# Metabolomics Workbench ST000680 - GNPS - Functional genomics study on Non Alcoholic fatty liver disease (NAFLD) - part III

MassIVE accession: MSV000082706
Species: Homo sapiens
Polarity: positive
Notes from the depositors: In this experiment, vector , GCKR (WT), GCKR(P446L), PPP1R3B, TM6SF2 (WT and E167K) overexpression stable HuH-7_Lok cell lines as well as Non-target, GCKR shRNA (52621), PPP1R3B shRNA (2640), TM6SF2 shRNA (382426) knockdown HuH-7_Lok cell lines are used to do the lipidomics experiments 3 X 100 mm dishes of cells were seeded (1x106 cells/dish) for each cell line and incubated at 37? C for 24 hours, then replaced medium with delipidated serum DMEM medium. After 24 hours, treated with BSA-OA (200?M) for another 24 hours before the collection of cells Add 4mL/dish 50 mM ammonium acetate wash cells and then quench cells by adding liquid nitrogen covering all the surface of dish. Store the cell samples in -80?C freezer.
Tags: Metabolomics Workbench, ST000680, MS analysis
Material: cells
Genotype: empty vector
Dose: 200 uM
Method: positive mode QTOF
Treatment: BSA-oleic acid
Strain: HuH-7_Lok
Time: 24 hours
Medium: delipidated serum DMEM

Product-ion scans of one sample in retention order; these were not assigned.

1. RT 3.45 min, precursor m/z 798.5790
149.0223 , 15
167.0320 , 5
279.1570 , 8
391.2817 , 100
408.2982 , 28
780.5298 , 5
798.5826 , 22

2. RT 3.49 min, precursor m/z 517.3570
59.0622 , 4
127.1251 , 3
259.1658 , 1
323.2279 , 4
337.1199 , 2
394.9708 , 2
408.2817 , 2
482.3375 , 4
482.3994 , 1
517.3578 , 100

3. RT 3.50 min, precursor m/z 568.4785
59.0589 , 1
133.0833 , 2
486.3429 , 3
510.4604 , 2
533.3347 , 7
550.3677 , 5
550.4412 , 7
550.4630 , 3
551.4391 , 3
551.4654 , 14
551.4844 , 3
568.4733 , 100

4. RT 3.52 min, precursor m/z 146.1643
58.0671 , 6
72.0822 , 77
75.0923 , 3
84.0807 , 17
112.1122 , 29
129.1382 , 22
146.1647 , 100

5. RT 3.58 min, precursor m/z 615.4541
89.0609 , 2
133.0858 , 3
177.1136 , 2
221.1351 , 1
309.1830 , 1
341.3286 , 2
385.3608 , 1
413.2646 , 3
472.2924 , 1
598.4073 , 1
598.4249 , 1
606.9434 , 18
607.4739 , 1
615.4564 , 100

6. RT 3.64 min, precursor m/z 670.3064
541.1595 , 8
597.2201 , 25
653.2836 , 100
670.3105 , 24

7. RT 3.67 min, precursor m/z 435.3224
59.0625 , 29
173.1327 , 2
211.0758 , 2
212.0777 , 2
374.9218 , 4
375.2594 , 8
399.3276 , 5
418.2521 , 13
435.3228 , 100

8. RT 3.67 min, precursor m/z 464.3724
74.0975 , 21
88.1110 , 20
181.0269 , 12
341.0078 , 5
382.2991 , 4
423.3262 , 17
447.2899 , 90
464.3691 , 100

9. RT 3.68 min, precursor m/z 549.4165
89.0610 , 5
133.0847 , 6
177.1152 , 8
204.9792 , 3
317.1082 , 8
385.3766 , 5
406.2603 , 3
414.7589 , 5
489.2527 , 22
503.3026 , 3
532.2698 , 4
532.2916 , 3
540.8996 , 28
549.4202 , 100

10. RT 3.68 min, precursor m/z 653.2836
329.1020 , 2
353.0114 , 1
409.0627 , 3
485.1044 , 1
541.1601 , 12
580.2676 , 1
597.2177 , 29
653.2827 , 100

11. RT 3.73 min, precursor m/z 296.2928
121.0295 , 4
149.0233 , 100
205.0863 , 15
279.1594 , 20

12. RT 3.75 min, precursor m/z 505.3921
59.0629 , 7
89.0597 , 4
133.0847 , 6
149.0213 , 3
177.1113 , 5
199.1263 , 2
221.1343 , 3
362.2247 , 11
370.7342 , 4
385.3798 , 4
488.3605 , 8
496.8774 , 51
503.3163 , 2
505.3911 , 100

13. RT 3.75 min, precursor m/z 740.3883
88.1127 , 12
184.0719 , 1
219.1720 , 2
349.3242 , 1
413.2505 , 1
413.2694 , 1
414.2910 , 1
557.4714 , 1
682.6595 , 2
722.4647 , 1
738.0490 , 2
740.3971 , 100

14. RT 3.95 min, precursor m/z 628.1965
207.0345 , 9
223.0636 , 23
241.0754 , 5
266.9974 , 18
281.0534 , 25
297.0896 , 8
341.0171 , 21
355.0702 , 87
371.1016 , 100
429.0870 , 15
445.1177 , 27
593.1579 , 9
611.1656 , 10
628.1972 , 96

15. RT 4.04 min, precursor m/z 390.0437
97.0691 , 8
109.0660 , 8
149.0215 , 100
167.0331 , 44
279.1607 , 70
281.2458 , 13
355.2924 , 5
372.3065 , 20
373.3073 , 61

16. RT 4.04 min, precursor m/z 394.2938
57.0739 , 3
71.0858 , 5
149.0223 , 54
150.0263 , 88
151.0278 , 100
152.0304 , 41
167.0320 , 6
168.0363 , 12
169.0389 , 15
170.0411 , 7
263.1588 , 3
281.1651 , 10
282.1685 , 12
394.2917 , 97

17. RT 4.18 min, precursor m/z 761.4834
179.1045 , 2
184.0740 , 8
219.1740 , 46
602.4965 , 2
743.5422 , 6
744.4644 , 8
761.4878 , 100

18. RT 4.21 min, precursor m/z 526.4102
133.0638 , 8
177.0903 , 63
327.1824 , 17
341.3057 , 4
413.2670 , 5
466.3451 , 2
491.3895 , 2
526.4116 , 100

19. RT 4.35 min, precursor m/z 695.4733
163.1084 , 2
184.0698 , 2
184.0792 , 2
203.1395 , 2
219.1747 , 50
415.2839 , 2
467.3560 , 2
580.5422 , 21
622.3818 , 2
639.3083 , 3
639.3552 , 2
695.4826 , 100

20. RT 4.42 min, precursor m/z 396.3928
57.0739 , 4
59.0604 , 89
118.0884 , 29
118.1177 , 32
154.0361 , 3
184.0721 , 34
221.1779 , 8
295.1880 , 5
379.3564 , 15
396.3903 , 100

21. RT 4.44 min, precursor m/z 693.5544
184.0701 , 21
184.0810 , 13
301.1411 , 22
302.1426 , 31
303.1372 , 17
303.1596 , 17
413.2419 , 9
413.2704 , 41
414.2738 , 100
415.2759 , 67
467.3714 , 20
578.5240 , 13
691.3490 , 9

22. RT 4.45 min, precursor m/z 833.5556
163.1112 , 2
219.1719 , 7
542.2897 , 2
598.3449 , 13
658.3832 , 2
692.5148 , 2
704.3731 , 2
704.3918 , 2
760.4392 , 5
760.4633 , 11
798.5106 , 3
816.5101 , 6
816.5448 , 5
833.5464 , 100

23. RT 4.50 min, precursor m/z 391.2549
71.0868 , 3
149.0229 , 100
167.0336 , 14
279.1587 , 9

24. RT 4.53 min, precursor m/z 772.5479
184.0726 , 12
589.4742 , 1
613.4762 , 1
713.4506 , 1
713.4788 , 1
738.5200 , 1
754.5403 , 14
772.5486 , 100

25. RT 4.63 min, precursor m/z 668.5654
85.1048 , 1
89.0577 , 1
133.0819 , 2
369.3419 , 1
371.2369 , 2
567.2372 , 2
608.4375 , 1
609.4615 , 1
622.3033 , 2
623.3145 , 16
623.3484 , 3
627.3173 , 23
645.3199 , 2
668.5670 , 100

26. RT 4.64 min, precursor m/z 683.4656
59.0632 , 7
500.4419 , 40
510.1798 , 5
510.2021 , 7
511.1929 , 14
566.2365 , 5
567.2552 , 8
567.2723 , 4
621.3098 , 4
622.3203 , 27
623.3138 , 100
624.4393 , 60
643.2900 , 5
681.3119 , 5

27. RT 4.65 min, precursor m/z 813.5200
184.0710 , 4
219.1742 , 9
248.1601 , 1
374.1688 , 1
377.1812 , 17
505.3210 , 1
539.2824 , 7
595.3488 , 14
643.3029 , 1
757.4504 , 5
795.5062 , 1
795.5321 , 1
795.5547 , 1
813.5135 , 100

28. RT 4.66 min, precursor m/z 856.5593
184.0727 , 6
219.1810 , 2
374.2726 , 2
621.3186 , 2
638.3276 , 2
650.4213 , 1
697.4987 , 1
771.5258 , 2
795.4505 , 1
796.4659 , 1
796.4973 , 2
798.5366 , 1
839.5264 , 2
856.5553 , 100

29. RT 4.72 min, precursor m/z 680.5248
59.0633 , 46
60.0653 , 5
184.0727 , 19
271.2076 , 3
279.1150 , 3
335.1775 , 5
453.1219 , 6
509.1838 , 26
565.2455 , 23
621.3117 , 100
622.3212 , 4
678.1981 , 4
680.5248 , 27

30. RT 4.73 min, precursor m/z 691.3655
71.0620 , 12
184.0725 , 3
301.1396 , 3
376.1853 , 1
413.2667 , 7
509.1628 , 1
550.4845 , 1
661.3901 , 1
691.3656 , 100

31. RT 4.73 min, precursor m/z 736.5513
116.1427 , 8
184.0721 , 14
309.2477 , 4
313.2751 , 4
496.3376 , 2
547.4743 , 17
621.3159 , 3
622.3082 , 2
623.3066 , 3
623.3315 , 2
701.4753 , 2
719.4683 , 2
719.4965 , 4
736.5435 , 100

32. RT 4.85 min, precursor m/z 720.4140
100.1135 , 5
184.0728 , 44
185.0745 , 3
301.1416 , 5
302.1446 , 3
391.2835 , 3
441.2941 , 5
442.3081 , 14
465.3435 , 6
466.3497 , 10
548.4784 , 3
621.2899 , 3
702.5616 , 7
720.4194 , 100

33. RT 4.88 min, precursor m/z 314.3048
91.0540 , 35
92.0594 , 22
109.1046 , 8
135.1195 , 12
149.0239 , 26
150.0233 , 26
247.2453 , 15
261.2260 , 12
265.2535 , 22
279.2303 , 37
297.1356 , 9
297.2465 , 17
297.2757 , 52
314.3003 , 100

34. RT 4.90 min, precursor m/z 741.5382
184.0752 , 2
350.3389 , 2
558.4834 , 5
600.4510 , 3
600.4725 , 2
600.5131 , 14
659.2565 , 3
659.5093 , 2
682.3868 , 5
682.4150 , 3
682.4569 , 2
682.4967 , 3
724.5028 , 2
741.5352 , 100

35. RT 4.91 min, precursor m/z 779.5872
159.1206 , 1
184.0714 , 10
185.0741 , 4
186.0734 , 2
620.4871 , 2
638.4538 , 2
638.5022 , 2
697.5233 , 1
697.5507 , 1
719.2798 , 22
721.5156 , 2
721.5516 , 1
761.5012 , 5
779.5873 , 100

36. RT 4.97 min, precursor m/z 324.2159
57.0697 , 3
121.0247 , 3
123.1165 , 2
139.0140 , 2
149.0228 , 46
205.0743 , 6
205.0861 , 9
205.0991 , 4
223.1071 , 12
279.1397 , 3
279.1608 , 29
307.2236 , 12
324.2199 , 100

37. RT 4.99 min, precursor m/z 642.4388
105.0684 , 11
129.0546 , 5
369.2154 , 8
385.2928 , 9
453.3581 , 4
505.3488 , 11
519.3509 , 5
607.4990 , 4
625.3258 , 5
625.3530 , 4
625.4147 , 100
642.4395 , 92

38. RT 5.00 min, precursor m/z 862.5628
363.2910 , 66
385.2758 , 55
387.2826 , 3
585.5081 , 3
802.4808 , 2
804.6078 , 6
827.5357 , 9
827.5714 , 2
845.5400 , 40
862.5682 , 100

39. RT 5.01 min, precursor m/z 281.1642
122.0293 , 5
149.0222 , 62
150.0257 , 100
151.0282 , 96
205.0855 , 7
206.0847 , 10
207.0937 , 20
281.1672 , 20

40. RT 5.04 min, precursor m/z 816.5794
184.0730 , 18
363.3062 , 1
675.5150 , 3
686.4310 , 2
728.5064 , 1
729.5258 , 1
729.5474 , 1
757.4667 , 1
758.5411 , 1
758.5831 , 2
780.5638 , 3
782.5739 , 16
798.5610 , 30
816.5755 , 100

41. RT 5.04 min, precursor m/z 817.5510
163.1115 , 4
184.0731 , 4
219.1741 , 16
364.1831 , 4
470.2278 , 6
526.2912 , 8
576.2720 , 4
632.3350 , 11
688.3975 , 39
744.4619 , 18
783.5750 , 3
799.5693 , 5
800.5231 , 9
817.5531 , 100

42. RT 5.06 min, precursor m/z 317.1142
196.9194 , 5
256.9656 , 19
300.1817 , 8
317.1189 , 100

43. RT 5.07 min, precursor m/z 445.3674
97.1044 , 6
163.1503 , 2
165.0964 , 10
179.1787 , 5
221.1122 , 9
289.2939 , 3
307.2930 , 25
307.3152 , 3
394.7588 , 12
410.3745 , 8
417.3741 , 16
428.2712 , 12
428.4070 , 16
445.3639 , 100

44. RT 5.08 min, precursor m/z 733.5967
184.0731 , 24
675.5449 , 100
733.5950 , 22

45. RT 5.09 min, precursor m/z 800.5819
184.0724 , 14
311.2552 , 1
522.3588 , 1
546.3574 , 1
617.5007 , 1
782.5626 , 13
783.5118 , 1
798.0205 , 1
800.5806 , 100

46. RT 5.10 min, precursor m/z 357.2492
118.9273 , 4
162.9484 , 19
236.2377 , 8
340.3571 , 100
348.2459 , 11
357.2495 , 47

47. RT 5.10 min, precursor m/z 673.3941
59.0629 , 28
184.0660 , 50
184.0779 , 100
393.0903 , 73
673.3958 , 96

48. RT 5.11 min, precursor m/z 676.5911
124.9997 , 6
184.0730 , 100
185.0758 , 42
658.5370 , 10
674.3912 , 4

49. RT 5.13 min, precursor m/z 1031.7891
474.4507 , 3
694.4896 , 3
694.5212 , 2
697.5121 , 7
1031.7849 , 100

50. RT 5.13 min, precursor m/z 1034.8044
514.4503 , 21
622.5291 , 12
638.4503 , 30
675.5504 , 9
679.4979 , 12
697.5178 , 100
698.5274 , 3
1034.7976 , 80

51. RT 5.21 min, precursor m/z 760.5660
184.0732 , 18
601.5149 , 4
619.5363 , 4
700.4874 , 4
701.5637 , 2
702.5212 , 74
760.5674 , 100

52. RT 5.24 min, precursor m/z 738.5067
184.0720 , 4
185.0763 , 1
549.4891 , 27
555.4395 , 6
597.4916 , 6
678.5107 , 1
679.4346 , 7
679.5166 , 4
680.5131 , 21
685.4931 , 1
721.5049 , 4
736.1557 , 1
738.5106 , 100

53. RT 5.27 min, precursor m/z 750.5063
146.9803 , 1
184.0739 , 4
496.3418 , 1
545.4586 , 2
567.4374 , 10
691.4288 , 10
750.5107 , 100

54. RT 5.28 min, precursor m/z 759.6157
184.0735 , 21
701.5621 , 100
759.6118 , 15

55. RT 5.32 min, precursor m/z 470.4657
59.0618 , 39
230.2450 , 5
247.1392 , 10
450.3083 , 10
453.3430 , 13
470.4693 , 100

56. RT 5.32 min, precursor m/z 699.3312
146.9823 , 3
494.4954 , 3
516.4722 , 53
640.4681 , 100

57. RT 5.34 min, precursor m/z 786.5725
184.0732 , 17
601.5103 , 8
627.5344 , 3
645.5465 , 13
728.5243 , 100
786.5758 , 92

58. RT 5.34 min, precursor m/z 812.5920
184.0723 , 13
623.5023 , 5
754.5388 , 100
794.5667 , 4
812.5876 , 59

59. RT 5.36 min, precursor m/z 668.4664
159.0771 , 3
163.1090 , 3
175.0127 , 1
215.1453 , 3
308.1969 , 15
361.2740 , 34
484.2639 , 2
527.4429 , 10
527.4710 , 3
539.2538 , 6
595.3170 , 30
651.3868 , 46
668.4649 , 100

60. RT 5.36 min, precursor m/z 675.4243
184.0723 , 100
657.5385 , 5
675.4217 , 38
